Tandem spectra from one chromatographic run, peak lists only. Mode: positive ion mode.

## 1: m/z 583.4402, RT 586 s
mzs = [62.9618, 121.0626, 133.0649, 133.0852, 151.0763, 161.0590, 179.0712, 189.0540, 197.0790, 198.0779, 207.0645, 225.0752, 226.0791, 226.9497, 227.0855, 236.1237, 253.1414, 264.1236, 265.1217, 282.1398, 581.3597, 581.4311]
intensities = [34, 38, 65, 54, 51, 131, 229, 82, 112, 34, 272, 999, 91, 56, 40, 36, 46, 88, 41, 39, 58, 58]

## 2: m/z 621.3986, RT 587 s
mzs = [95.0825, 151.1444, 218.1164, 268.1166, 296.2872, 319.2233, 321.2107, 335.1821, 363.2202, 378.3387, 465.2108, 470.2687, 481.2707, 509.3863, 558.4070, 577.2399, 577.4407, 585.3690, 601.7145, 617.8745, 619.4112, 619.4922]
intensities = [333, 372, 348, 395, 403, 395, 348, 410, 356, 341, 379, 426, 573, 341, 395, 372, 441, 341, 480, 464, 999, 372]

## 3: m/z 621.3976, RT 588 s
mzs = [142.9584, 157.1490, 165.0965, 235.0956, 256.1716, 280.1808, 292.1889, 320.1462, 321.1445, 343.1398, 349.2204, 359.1427, 409.2791, 509.3550, 510.5654, 536.4421, 560.4296, 561.5015, 575.2096, 586.5158, 619.3384, 619.4223]
intensities = [312, 333, 368, 319, 354, 444, 312, 534, 326, 326, 479, 312, 312, 312, 423, 347, 312, 319, 312, 485, 354, 999]

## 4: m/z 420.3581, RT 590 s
mzs = [93.0671, 107.0466, 109.0991, 116.0481, 122.0581, 123.0622, 149.0241, 153.0540, 166.0952, 169.1539, 171.7889, 181.0848, 223.1062, 293.1503, 295.1096, 316.1933, 335.2000, 361.2267, 362.2473, 417.2534, 418.2877, 420.3632]
intensities = [431, 421, 529, 460, 901, 578, 999, 509, 441, 441, 402, 402, 441, 490, 539, 421, 451, 568, 441, 441, 705, 490]

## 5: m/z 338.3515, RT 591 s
mzs = [97.0666, 103.0385, 109.0971, 111.0433, 111.1146, 137.1011, 153.1279, 161.1335, 168.9547, 224.1213, 231.2024, 233.1221, 237.1017, 254.2827, 255.2930, 256.1364, 259.0722, 264.1586, 265.1818, 279.1521, 296.3181, 336.1848]
intensities = [728, 745, 609, 626, 406, 525, 762, 559, 474, 491, 660, 795, 440, 660, 609, 745, 999, 559, 626, 525, 711, 576]

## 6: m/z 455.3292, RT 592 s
mzs = [95.0495, 103.0162, 109.0991, 115.0747, 116.0525, 122.9092, 134.9807, 156.9543, 163.1501, 169.0265, 169.0919, 184.8869, 235.1382, 243.1187, 295.1577, 317.1782, 331.2871, 365.2942, 414.2675, 452.5189, 453.3349, 453.5208]
intensities = [143, 191, 157, 171, 150, 146, 150, 146, 153, 348, 164, 146, 174, 153, 181, 167, 202, 191, 153, 908, 185, 999]

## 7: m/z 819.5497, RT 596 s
mzs = [226.9533, 232.8913, 258.1505, 272.1567, 291.1605, 337.1584, 338.3599, 466.5312, 467.5328, 476.2611, 481.2710, 481.5404, 518.2925, 519.3655, 549.2518, 617.2400, 669.4396, 687.7686, 753.6881, 765.5314, 816.5583, 817.5665]
intensities = [212, 179, 179, 176, 166, 156, 159, 999, 212, 173, 232, 166, 173, 189, 332, 239, 193, 159, 156, 199, 405, 289]

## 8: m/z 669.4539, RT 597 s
mzs = [97.0763, 125.0967, 151.0782, 226.9555, 319.1910, 353.2747, 359.2516, 359.7536, 363.2426, 410.2173, 444.8327, 445.3198, 460.2141, 481.2036, 485.4392, 548.3915, 557.4662, 558.4745, 613.5056, 666.5049, 667.4392, 667.5010]
intensities = [517, 551, 666, 517, 597, 528, 528, 597, 505, 609, 540, 551, 586, 609, 528, 517, 517, 689, 620, 999, 919, 517]

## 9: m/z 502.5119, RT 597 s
mzs = [115.0703, 147.1217, 165.0912, 177.1016, 245.1124, 261.1521, 264.0969, 289.1937, 291.1567, 295.2327, 359.2575, 391.2572, 416.1321, 425.3299, 437.2172, 457.0982, 487.3751, 487.4717, 499.3890, 499.4489, 500.4057, 500.5175]
intensities = [666, 883, 709, 796, 651, 796, 666, 811, 738, 738, 926, 695, 622, 666, 637, 622, 622, 767, 825, 680, 680, 999]

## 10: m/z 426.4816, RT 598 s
mzs = [109.0995, 111.1166, 164.1463, 172.1648, 185.1125, 191.1171, 198.2173, 199.1695, 202.2090, 226.2518, 230.2504, 254.2767, 254.3040, 282.3268, 294.1735, 296.1534, 366.1465, 408.4335, 408.4602, 410.4754, 423.3414, 424.3084]
intensities = [561, 512, 512, 561, 500, 573, 524, 621, 609, 938, 999, 901, 597, 536, 609, 512, 524, 536, 755, 585, 548, 561]

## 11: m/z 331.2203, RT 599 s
mzs = [119.0827, 149.1279, 173.0125, 174.1190, 195.0596, 215.0588, 218.8700, 234.1783, 261.1336, 273.1498, 325.8008, 329.1829]
intensities = [795, 836, 571, 836, 836, 652, 734, 999, 652, 673, 795, 163]

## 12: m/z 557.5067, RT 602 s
mzs = [135.1317, 137.0589, 163.0692, 216.9232, 217.0707, 218.9191, 305.2401, 307.7385, 337.3603, 360.3573, 412.3723, 414.2741, 431.3806, 447.2996, 464.5318, 498.2773, 554.3708, 554.9026, 555.3061, 555.3586, 555.4135, 555.4665]
intensities = [529, 517, 553, 611, 529, 506, 541, 553, 588, 529, 529, 553, 576, 553, 635, 693, 999, 658, 553, 846, 647, 988]

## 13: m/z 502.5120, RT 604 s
mzs = [123.0925, 147.0013, 153.0493, 179.0647, 189.0930, 189.1642, 237.1019, 252.9106, 256.3001, 305.2133, 319.1773, 378.2345, 404.3096, 416.3724, 429.2391, 445.3457, 445.3835, 485.3967, 486.4492, 487.3874, 500.3239, 500.5216]
intensities = [511, 581, 546, 523, 836, 511, 546, 604, 523, 592, 592, 569, 534, 523, 523, 604, 662, 604, 523, 557, 801, 999]

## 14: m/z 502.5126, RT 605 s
mzs = [149.1326, 156.1403, 190.1237, 219.1792, 226.9613, 254.8993, 256.2962, 268.2996, 301.1000, 314.1870, 329.0924, 365.1236, 394.2717, 439.2600, 443.3112, 443.3501, 447.2761, 457.2916, 483.3946, 485.3907, 499.4565, 500.5159]
intensities = [549, 505, 571, 648, 549, 516, 879, 560, 527, 549, 604, 505, 527, 593, 648, 999, 505, 725, 516, 527, 681, 714]

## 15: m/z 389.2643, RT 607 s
mzs = [107.0486, 149.0209, 179.1016, 209.1219, 235.0861, 241.0127, 261.1401, 275.1327, 277.1701, 279.1552, 281.1540, 287.1258, 293.1468, 303.2338, 323.1680, 333.1641, 340.7800, 346.2729, 355.1100, 373.1991, 387.1904, 387.2303]
intensities = [467, 361, 457, 446, 414, 383, 446, 351, 553, 383, 436, 563, 383, 457, 340, 383, 414, 627, 393, 414, 999, 744]

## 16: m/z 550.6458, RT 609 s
mzs = [107.9711, 122.0698, 127.1104, 169.0451, 234.1593, 235.1287, 265.1393, 276.3125, 279.1567, 298.3528, 338.3374, 353.3269, 449.2459, 450.2599, 481.2644, 482.2600, 483.2574, 489.3552, 547.4223, 548.3027, 548.3547, 548.4584]
intensities = [156, 144, 138, 144, 144, 144, 159, 141, 227, 159, 141, 168, 371, 141, 999, 242, 150, 159, 197, 182, 332, 147]

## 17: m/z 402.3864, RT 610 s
mzs = [103.0545, 107.0919, 119.0853, 124.0791, 132.0805, 133.0851, 150.0910, 151.0917, 152.0902, 153.0539, 193.1263, 196.9733, 235.0983, 255.1455, 263.1629, 291.2551, 333.1914, 333.2459, 346.2395, 347.1512, 347.2662, 359.2094]
intensities = [84, 82, 151, 86, 392, 82, 999, 279, 80, 113, 80, 92, 80, 88, 82, 94, 92, 90, 96, 97, 96, 74]

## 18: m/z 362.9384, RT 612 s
mzs = [125.0189, 158.9629, 167.1076, 193.1211, 206.0911, 219.8129, 226.9431, 226.9641, 243.1282, 244.8163, 250.1881, 251.1221, 271.1595, 273.1789, 301.1411, 301.1688, 303.1537, 319.1452, 333.7263, 361.1560, 361.2329, 361.2691]
intensities = [171, 410, 163, 183, 195, 195, 167, 227, 219, 199, 175, 183, 183, 179, 239, 183, 354, 199, 211, 203, 494, 999]

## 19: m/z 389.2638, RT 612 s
mzs = [149.0198, 177.1230, 189.0875, 197.0826, 204.0930, 209.0734, 247.0886, 261.1589, 275.1860, 284.1728, 287.1466, 291.2556, 303.2136, 316.1796, 319.1523, 319.1772, 319.2234, 332.3533, 347.2520, 387.1701, 387.2375, 387.6873]
intensities = [649, 506, 532, 636, 454, 584, 493, 480, 467, 623, 480, 675, 454, 493, 999, 454, 454, 480, 493, 623, 831, 584]

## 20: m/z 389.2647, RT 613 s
mzs = [97.0645, 108.0869, 123.0812, 185.8931, 193.0792, 205.0833, 229.1187, 249.1134, 251.0838, 251.1155, 259.1423, 263.1596, 271.1590, 277.1435, 287.1494, 329.2467, 329.2756, 333.2014, 339.2605, 345.2439, 360.1763, 387.2278]
intensities = [646, 538, 984, 538, 630, 815, 692, 646, 568, 661, 707, 584, 876, 568, 615, 553, 568, 553, 553, 615, 568, 999]

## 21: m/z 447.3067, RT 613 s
mzs = [107.9680, 119.0844, 141.0559, 160.1077, 175.9516, 181.0834, 210.1016, 271.1393, 279.1582, 289.2239, 297.1713, 303.2234, 333.2928, 382.0482, 389.2930, 389.4127, 395.6787, 445.2207, 445.2526, 445.3083, 445.3565, 445.4119]
intensities = [386, 500, 471, 462, 386, 565, 415, 415, 462, 386, 480, 415, 415, 386, 424, 405, 443, 999, 396, 895, 725, 405]

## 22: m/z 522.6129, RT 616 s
mzs = [123.0427, 151.1469, 181.0852, 215.0847, 225.0640, 226.9551, 248.1316, 250.1705, 254.2822, 266.1097, 268.2928, 270.3116, 280.1642, 308.3297, 331.2548, 372.3274, 377.2556, 480.5128, 491.2854, 505.5058, 506.5026, 520.5645]
intensities = [395, 372, 604, 434, 418, 387, 410, 395, 906, 379, 379, 805, 379, 387, 379, 395, 472, 813, 410, 705, 898, 999]

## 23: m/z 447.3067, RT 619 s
mzs = [123.0840, 137.0549, 179.0719, 193.0939, 194.0880, 217.1216, 225.1452, 245.0785, 248.1980, 251.1277, 265.2150, 321.2187, 325.2838, 387.3334, 388.3115, 405.2674, 444.3362, 445.2432, 445.2871, 445.3017, 445.3144, 445.3732]
intensities = [473, 484, 473, 568, 494, 494, 536, 473, 505, 473, 557, 568, 589, 526, 494, 473, 536, 999, 988, 736, 547, 705]

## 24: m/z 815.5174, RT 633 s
mzs = [186.1265, 215.1397, 226.9474, 251.1530, 277.1335, 311.1628, 361.2269, 389.2036, 438.7829, 494.5640, 495.5652, 549.2675, 637.3891, 744.5298, 745.5335, 746.5359, 747.4984, 748.5084, 749.5082, 811.4372, 813.5563, 813.6425]
intensities = [164, 156, 196, 130, 172, 130, 140, 299, 132, 999, 267, 143, 151, 254, 214, 235, 595, 267, 288, 130, 312, 137]

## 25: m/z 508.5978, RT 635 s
mzs = [165.0526, 222.2506, 251.0867, 256.2602, 268.2898, 270.3145, 272.3038, 282.3119, 286.3111, 295.1527, 300.2705, 348.2308, 371.1560, 376.2540, 400.2007, 441.3087, 492.5483, 505.3285, 506.3369, 506.3871, 506.5630, 506.7383]
intensities = [300, 335, 306, 612, 572, 445, 295, 526, 370, 358, 295, 300, 323, 318, 352, 312, 768, 711, 422, 445, 999, 306]

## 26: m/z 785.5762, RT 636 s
mzs = [95.0843, 117.0923, 215.1425, 231.2110, 251.1656, 295.1058, 301.2094, 319.2190, 359.7493, 362.9262, 379.9151, 455.3461, 494.5681, 495.5756, 511.1296, 661.4438, 662.4710, 668.3579, 683.4673, 781.7163, 783.0812, 783.7521]
intensities = [447, 485, 485, 504, 495, 656, 495, 428, 428, 999, 676, 476, 656, 533, 457, 580, 599, 447, 495, 447, 542, 542]

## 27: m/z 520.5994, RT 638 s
mzs = [122.0326, 158.9656, 221.1280, 270.3143, 271.3234, 300.3576, 322.1068, 352.3667, 394.2318, 407.3286, 409.4201, 430.3737, 431.7911, 446.7664, 453.2940, 456.8393, 481.2348, 501.2704, 518.3137, 518.3508, 518.4971, 518.5668]
intensities = [433, 451, 539, 875, 442, 513, 477, 442, 424, 424, 451, 530, 513, 451, 486, 495, 477, 521, 548, 990, 477, 999]

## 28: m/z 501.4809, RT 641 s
mzs = [90.9727, 147.0421, 158.9633, 172.1133, 226.9534, 227.9575, 231.0965, 243.1218, 255.1308, 278.1388, 287.1834, 319.2184, 367.1910, 415.3167, 441.3430, 455.3894, 467.3123, 498.5822, 499.2490, 499.3771, 499.4422, 499.7962]
intensities = [356, 341, 790, 511, 767, 364, 348, 333, 418, 387, 379, 348, 379, 341, 364, 356, 418, 472, 759, 488, 999, 395]

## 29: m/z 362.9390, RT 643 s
mzs = [151.0343, 158.9641, 177.0911, 197.0378, 203.9962, 221.1546, 223.0916, 226.9505, 229.0347, 237.0987, 251.1172, 251.1567, 253.1035, 278.1356, 318.2142, 345.2075, 347.2221, 360.1655, 361.1591, 361.1986, 361.2346, 361.2689]
intensities = [149, 999, 143, 149, 162, 159, 146, 324, 165, 137, 140, 137, 137, 168, 168, 237, 146, 149, 230, 212, 610, 825]

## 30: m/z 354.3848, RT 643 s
mzs = [48.0376, 63.9589, 99.1025, 100.1136, 112.1098, 135.0045, 139.0725, 167.1122, 172.1201, 185.1149, 189.0678, 198.1285, 221.1126, 236.1092, 271.2767, 283.7896, 284.2899, 284.3331, 285.2962, 292.2883, 297.1402, 336.3630]
intensities = [265, 313, 313, 258, 251, 251, 285, 367, 285, 258, 299, 299, 326, 326, 449, 285, 985, 251, 530, 265, 251, 999]

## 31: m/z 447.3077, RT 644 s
mzs = [137.0938, 158.9663, 165.0871, 207.1003, 287.1390, 315.1709, 335.2141, 348.2308, 348.8736, 358.7948, 368.8206, 374.3068, 387.2395, 387.3190, 390.2415, 428.4546, 429.2666, 445.1750, 445.2307, 445.2769, 445.3355, 445.3585]
intensities = [313, 902, 307, 379, 300, 339, 281, 418, 353, 287, 457, 281, 353, 398, 294, 490, 333, 300, 555, 947, 660, 999]

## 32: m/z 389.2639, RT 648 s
mzs = [125.0922, 139.0727, 150.0915, 172.1178, 173.1324, 184.8824, 193.1402, 203.1044, 205.0847, 221.1218, 243.1309, 265.1783, 291.1737, 303.1596, 303.1889, 320.2266, 333.2824, 335.1973, 368.8097, 375.2591, 378.1796, 387.2309]
intensities = [280, 348, 303, 333, 341, 272, 288, 318, 288, 288, 280, 272, 272, 265, 318, 424, 386, 295, 333, 348, 288, 999]

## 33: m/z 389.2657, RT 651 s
mzs = [121.0828, 163.0752, 175.0819, 177.0865, 217.1951, 251.1292, 263.1319, 279.1466, 307.1052, 313.2007, 314.1736, 329.2556, 331.2739, 333.3275, 341.1914, 346.2042, 347.1752, 373.2547, 386.3415, 387.2007, 387.2342, 387.2906]
intensities = [572, 536, 670, 451, 767, 475, 512, 512, 463, 414, 512, 791, 487, 475, 414, 390, 524, 487, 463, 426, 999, 694]

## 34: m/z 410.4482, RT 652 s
mzs = [107.0875, 127.1055, 140.0645, 156.1287, 157.1358, 158.1534, 159.1579, 176.1672, 179.1411, 268.2949, 270.3101, 273.1481, 285.2933, 295.1497, 337.1733, 338.1534, 349.2338, 354.2020, 367.3956, 392.4193, 408.2150, 408.3517]
intensities = [283, 269, 326, 312, 283, 999, 269, 227, 255, 234, 234, 241, 354, 255, 319, 298, 269, 255, 276, 319, 347, 255]

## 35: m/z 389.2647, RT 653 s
mzs = [70.0558, 115.9603, 121.0977, 141.0869, 165.0838, 179.0751, 184.9854, 223.0975, 232.1021, 237.1047, 239.1041, 239.1256, 285.2473, 303.1614, 329.1280, 329.1625, 331.2057, 331.2690, 333.1191, 373.2319, 387.2346, 387.2874]
intensities = [207, 217, 192, 242, 207, 212, 192, 222, 192, 192, 182, 257, 197, 202, 227, 207, 252, 187, 182, 227, 999, 237]

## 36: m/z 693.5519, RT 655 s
mzs = [117.0868, 159.1104, 186.1251, 207.1367, 226.9592, 263.1291, 343.2374, 352.9032, 354.9047, 371.1933, 419.2588, 475.9511, 559.5488, 575.4177, 623.5804, 629.5371, 631.6132, 689.5062, 690.7847, 690.8215, 691.4233, 691.5064]
intensities = [449, 500, 459, 449, 469, 449, 479, 469, 829, 519, 449, 459, 549, 449, 539, 449, 459, 490, 999, 609, 679, 479]

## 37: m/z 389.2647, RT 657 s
mzs = [109.0997, 137.1413, 149.0257, 151.0741, 161.0938, 164.1497, 167.0670, 171.1174, 193.0886, 205.0730, 219.9436, 268.2318, 276.1354, 277.1351, 289.1342, 330.1701, 331.1680, 347.0826, 347.1679, 371.2082, 387.2188, 387.2968]
intensities = [670, 475, 524, 487, 487, 561, 621, 524, 609, 548, 487, 524, 463, 999, 500, 512, 475, 536, 475, 500, 670, 512]

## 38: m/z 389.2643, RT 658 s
mzs = [123.0402, 125.0953, 131.0755, 136.0437, 187.0986, 188.9873, 219.1330, 221.1263, 233.1183, 238.1126, 273.1483, 283.1755, 288.2319, 291.1690, 301.1740, 320.2182, 331.1816, 333.2048, 333.2739, 346.1718, 373.2480, 387.2341]
intensities = [572, 460, 483, 415, 494, 483, 528, 449, 483, 517, 539, 494, 427, 483, 449, 505, 449, 674, 438, 517, 449, 999]

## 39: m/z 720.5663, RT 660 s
mzs = [158.9635, 226.9513, 242.9205, 243.9363, 294.1917, 304.2445, 372.2669, 379.9222, 407.2211, 413.2843, 430.9158, 447.9041, 497.2773, 509.5877, 548.3914, 548.4003, 573.5368, 608.4172, 609.4141, 716.6028, 717.5781, 718.8085]
intensities = [460, 999, 678, 539, 504, 460, 426, 687, 608, 426, 687, 434, 434, 513, 495, 460, 426, 834, 547, 521, 547, 973]

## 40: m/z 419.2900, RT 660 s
mzs = [78.0922, 109.1016, 119.0914, 166.1240, 189.1236, 207.1025, 211.0969, 253.1485, 259.1627, 282.8866, 293.1173, 293.1394, 303.2316, 309.1418, 309.3168, 321.1474, 361.2318, 371.2423, 382.3378, 417.2587, 417.3020, 417.3333]
intensities = [448, 489, 438, 500, 448, 561, 428, 428, 448, 540, 510, 408, 479, 428, 550, 459, 856, 448, 418, 836, 999, 530]

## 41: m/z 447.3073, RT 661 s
mzs = [133.0666, 144.0763, 174.9413, 203.8167, 240.9043, 243.0623, 259.1101, 261.1485, 263.1303, 315.1073, 317.1704, 319.1194, 329.2031, 348.2680, 360.2515, 387.2889, 389.1729, 445.1799, 445.2443, 445.2753, 445.3168, 445.3637]
intensities = [287, 345, 287, 362, 264, 253, 253, 413, 529, 258, 327, 270, 253, 270, 264, 253, 293, 287, 310, 999, 408, 741]

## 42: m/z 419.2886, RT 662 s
mzs = [96.9506, 184.1682, 188.1438, 194.9558, 206.1234, 221.0533, 235.1345, 249.1093, 274.1789, 301.2534, 306.1516, 331.2808, 333.1618, 357.3069, 359.2094, 375.2082, 401.3096, 417.2102, 417.2598, 417.2914, 417.3710, 417.4315]
intensities = [720, 511, 511, 488, 732, 662, 465, 534, 476, 581, 476, 616, 476, 511, 546, 476, 511, 674, 999, 848, 523, 500]

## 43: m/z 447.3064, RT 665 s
mzs = [107.9699, 113.0630, 121.0956, 158.9604, 188.9835, 223.1393, 231.0876, 233.1162, 233.1496, 235.1322, 237.1907, 260.0985, 267.1205, 320.0312, 341.1849, 374.3041, 375.2405, 377.1513, 387.3000, 445.2726, 445.3520, 445.4194]
intensities = [267, 314, 214, 246, 272, 256, 235, 288, 340, 246, 261, 241, 429, 241, 220, 251, 282, 277, 350, 999, 486, 277]

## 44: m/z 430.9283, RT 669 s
mzs = [158.9623, 163.0719, 188.1605, 190.1561, 195.1007, 205.0748, 215.1106, 219.1020, 226.9533, 233.1158, 303.2061, 345.2847, 361.7078, 371.2264, 373.2375, 373.2645, 376.2043, 388.6826, 409.0772, 428.2926, 429.2667, 429.3011]
intensities = [999, 230, 303, 241, 281, 247, 342, 236, 730, 247, 253, 241, 270, 247, 281, 270, 253, 275, 247, 275, 460, 286]

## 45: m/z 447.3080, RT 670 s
mzs = [121.0888, 123.0390, 189.9860, 190.9831, 193.0850, 193.1152, 205.1432, 219.0990, 245.0806, 251.1375, 259.0239, 263.1339, 265.1070, 308.1335, 319.2300, 359.2132, 361.2651, 377.2280, 379.2177, 389.2322, 389.2950, 445.3360]
intensities = [298, 375, 347, 361, 361, 340, 333, 541, 312, 347, 583, 319, 382, 368, 354, 312, 451, 333, 305, 347, 409, 999]

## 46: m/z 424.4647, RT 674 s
mzs = [91.9779, 121.1000, 137.1036, 154.1593, 172.1682, 187.1848, 189.1232, 200.2054, 207.1010, 215.2658, 219.0995, 223.0947, 228.2283, 235.1262, 236.0366, 256.2696, 260.0633, 284.3022, 335.2225, 359.2259, 380.4286, 404.2375]
intensities = [272, 272, 373, 278, 999, 303, 284, 411, 373, 284, 398, 291, 550, 266, 310, 411, 266, 284, 316, 284, 272, 266]

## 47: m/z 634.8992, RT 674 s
mzs = [97.1017, 136.0820, 137.1009, 138.0674, 158.9631, 204.7584, 226.9498, 227.9523, 237.1043, 251.0900, 291.1700, 362.9202, 371.3363, 521.2127, 522.3900, 522.5881, 544.5199, 631.4810, 631.6386, 632.4628, 632.5280, 632.6082]
intensities = [84, 81, 69, 84, 439, 72, 999, 119, 70, 90, 92, 116, 81, 93, 72, 86, 75, 98, 73, 112, 104, 80]

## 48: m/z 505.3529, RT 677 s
mzs = [111.0819, 197.1203, 205.0851, 207.1052, 213.0884, 215.0891, 247.1216, 262.1490, 270.3245, 279.1495, 296.1866, 333.2997, 371.1643, 415.3806, 418.3797, 443.2593, 447.3376, 457.2851, 502.3516, 502.3947, 503.2919, 503.3343]
intensities = [520, 510, 510, 531, 510, 531, 531, 541, 624, 635, 520, 645, 604, 572, 562, 572, 624, 624, 687, 531, 551, 999]

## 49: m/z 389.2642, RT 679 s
mzs = [109.0997, 121.0917, 153.0917, 177.0786, 193.0867, 231.1369, 249.1525, 278.1500, 282.2579, 298.3683, 303.2390, 313.2114, 319.2336, 327.2112, 331.1473, 331.2162, 333.2042, 340.7929, 355.2582, 361.2027, 368.1735, 387.2028]
intensities = [298, 395, 403, 298, 330, 395, 322, 347, 363, 379, 580, 322, 306, 347, 387, 395, 314, 467, 435, 347, 314, 999]

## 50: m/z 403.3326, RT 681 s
mzs = [109.0202, 113.0214, 119.0802, 124.0970, 163.0670, 198.9955, 213.1042, 237.1017, 238.1848, 269.0723, 271.1200, 277.1406, 288.1489, 308.2316, 317.1995, 319.1628, 337.1636, 343.1728, 343.2108, 345.7993, 348.2984, 400.3090]
intensities = [745, 999, 690, 999, 818, 963, 727, 963, 690, 745, 745, 709, 745, 690, 709, 727, 836, 799, 909, 836, 799, 745]

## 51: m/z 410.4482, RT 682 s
mzs = [121.0601, 130.1575, 137.0262, 158.1524, 158.8848, 159.1550, 172.1632, 183.0517, 186.1831, 190.9662, 200.1928, 204.0751, 207.0257, 223.1206, 226.9512, 262.1592, 279.1912, 283.3135, 305.1633, 349.2303, 366.3361, 371.1786]
intensities = [179, 171, 188, 999, 222, 312, 171, 188, 500, 201, 192, 184, 171, 243, 162, 171, 171, 196, 175, 188, 179, 316]

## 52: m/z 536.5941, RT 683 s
mzs = [137.0613, 207.1410, 219.1313, 235.1336, 254.2823, 269.2972, 282.2663, 282.3172, 283.3088, 339.1908, 407.2192, 432.2700, 435.2505, 468.2630, 492.5688, 495.2646, 497.2624, 504.2281, 533.3590, 533.5342, 534.5585, 534.5964]
intensities = [557, 650, 557, 546, 883, 546, 546, 731, 940, 546, 569, 546, 569, 546, 895, 767, 685, 546, 697, 999, 685, 592]

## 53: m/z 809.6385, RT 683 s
mzs = [125.1010, 130.1575, 150.1060, 215.1076, 226.9486, 263.0917, 279.0892, 286.3067, 322.2275, 408.3727, 412.4492, 469.0687, 521.3574, 522.5948, 523.5959, 525.6100, 554.4060, 745.5616, 805.5156, 806.4753, 806.5175, 807.5328]
intensities = [364, 423, 415, 398, 796, 381, 914, 390, 415, 372, 415, 406, 618, 956, 999, 500, 398, 398, 694, 398, 669, 626]

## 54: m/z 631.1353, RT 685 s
mzs = [158.9636, 167.0327, 221.1040, 226.9508, 235.1258, 287.1360, 335.1830, 351.1828, 353.1773, 375.2166, 381.1890, 430.2986, 460.2524, 477.4342, 546.8496, 564.3765, 627.4641, 627.5638, 628.5281, 629.3384, 629.4080, 629.5370]
intensities = [104, 70, 68, 999, 124, 70, 111, 67, 68, 65, 77, 72, 68, 71, 80, 71, 96, 67, 105, 81, 130, 139]

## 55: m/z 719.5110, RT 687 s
mzs = [158.9610, 158.9800, 226.9470, 242.9168, 243.9408, 270.3199, 293.1391, 294.9377, 305.1700, 311.2183, 312.2761, 314.2453, 336.2018, 340.1548, 378.9181, 393.1914, 407.2705, 469.7663, 583.3699, 684.5125, 716.4976, 717.5119]
intensities = [221, 216, 999, 311, 212, 229, 212, 272, 208, 221, 212, 212, 221, 277, 298, 203, 272, 216, 346, 199, 208, 515]

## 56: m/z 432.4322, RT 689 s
mzs = [158.9629, 219.1366, 223.0501, 226.9528, 227.0230, 237.1448, 245.9168, 261.1469, 263.1505, 275.1662, 304.1431, 307.1914, 307.2298, 311.3040, 319.1879, 331.2427, 347.2223, 367.1951, 373.3070, 375.2480, 430.2660, 430.3249]
intensities = [999, 110, 118, 288, 116, 140, 135, 135, 129, 113, 156, 110, 145, 250, 116, 145, 113, 159, 113, 191, 175, 113]

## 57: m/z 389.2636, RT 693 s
mzs = [123.0416, 147.0421, 163.0721, 193.0822, 213.0229, 217.1180, 229.8456, 231.8445, 235.0955, 237.0955, 253.1319, 279.1721, 291.1875, 303.3555, 305.1573, 308.1757, 330.2446, 333.1663, 333.2717, 387.1542, 387.1941, 387.2302]
intensities = [476, 440, 523, 630, 511, 488, 535, 476, 416, 416, 488, 618, 642, 476, 440, 428, 595, 452, 440, 452, 595, 999]

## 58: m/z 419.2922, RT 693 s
mzs = [125.0233, 141.1389, 158.9619, 165.0887, 180.0753, 193.0463, 193.0780, 207.1351, 221.1101, 235.1321, 249.1577, 291.1093, 302.0119, 341.3575, 362.2156, 363.2542, 372.2350, 393.1060, 398.4316, 401.2972, 417.2478, 417.2912]
intensities = [437, 446, 651, 401, 401, 401, 357, 455, 384, 642, 384, 357, 348, 419, 357, 375, 384, 392, 357, 410, 999, 589]

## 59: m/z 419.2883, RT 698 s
mzs = [95.0843, 123.1210, 193.0681, 195.0895, 211.0518, 217.0797, 223.1447, 259.1263, 266.3203, 319.1535, 332.1894, 333.1696, 359.2476, 361.2353, 366.1615, 371.2414, 374.2109, 402.3141, 403.1968, 417.2565, 417.2989, 417.3678]
intensities = [405, 364, 277, 256, 256, 270, 317, 277, 351, 290, 263, 290, 277, 277, 283, 304, 331, 263, 344, 297, 999, 351]

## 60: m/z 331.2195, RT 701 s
mzs = [119.0108, 123.0815, 134.0998, 151.0735, 157.0741, 175.0787, 183.0254, 189.0902, 189.8793, 202.1300, 206.1025, 219.0905, 240.2668, 241.2789, 274.1238, 274.1865, 284.2970, 289.1534, 299.1377, 313.1891, 315.2071, 329.1934]
intensities = [999, 618, 690, 817, 690, 672, 654, 618, 545, 690, 763, 781, 781, 618, 581, 599, 963, 581, 581, 599, 636, 745]

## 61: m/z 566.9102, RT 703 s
mzs = [90.9788, 141.0892, 158.9625, 160.0741, 181.0515, 196.1475, 217.2031, 226.9510, 240.2626, 268.3243, 282.3153, 326.3426, 392.1555, 446.2950, 520.5693, 532.8474, 534.3325, 563.3763, 564.3666, 564.6083, 565.3189, 565.3944]
intensities = [51, 55, 211, 49, 48, 48, 48, 999, 68, 47, 72, 47, 50, 48, 62, 60, 47, 121, 112, 62, 67, 56]

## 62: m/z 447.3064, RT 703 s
mzs = [123.9174, 130.1579, 158.9529, 165.0810, 174.9416, 178.9811, 289.1667, 295.2294, 307.1423, 325.1787, 329.1965, 332.2732, 333.2462, 365.0621, 379.2760, 389.2224, 399.2354, 444.4090, 445.2472, 445.2760, 445.3255, 445.3612]
intensities = [260, 289, 248, 248, 433, 433, 266, 254, 289, 248, 289, 312, 260, 266, 254, 335, 480, 260, 248, 428, 999, 688]

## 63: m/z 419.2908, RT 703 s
mzs = [99.0473, 122.0699, 127.0432, 142.0625, 192.1458, 196.9595, 227.1048, 237.0986, 238.1171, 251.1156, 258.0768, 277.1021, 294.1361, 319.2281, 328.1933, 333.2369, 350.1730, 351.2114, 353.1953, 357.3095, 417.2522, 417.2933]
intensities = [482, 563, 712, 494, 517, 494, 597, 529, 517, 551, 529, 505, 505, 529, 574, 540, 586, 551, 505, 494, 999, 689]

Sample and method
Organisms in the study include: Acropora, Porites
Mass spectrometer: maXis
Sample: extract: 70% methanol; setting: Vostok island; method: maXis qTOF positive mode; material: coral or algae tissue disc; transect sample: D
Data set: Southern Line Islands Coral Interactions metabolome
Accession: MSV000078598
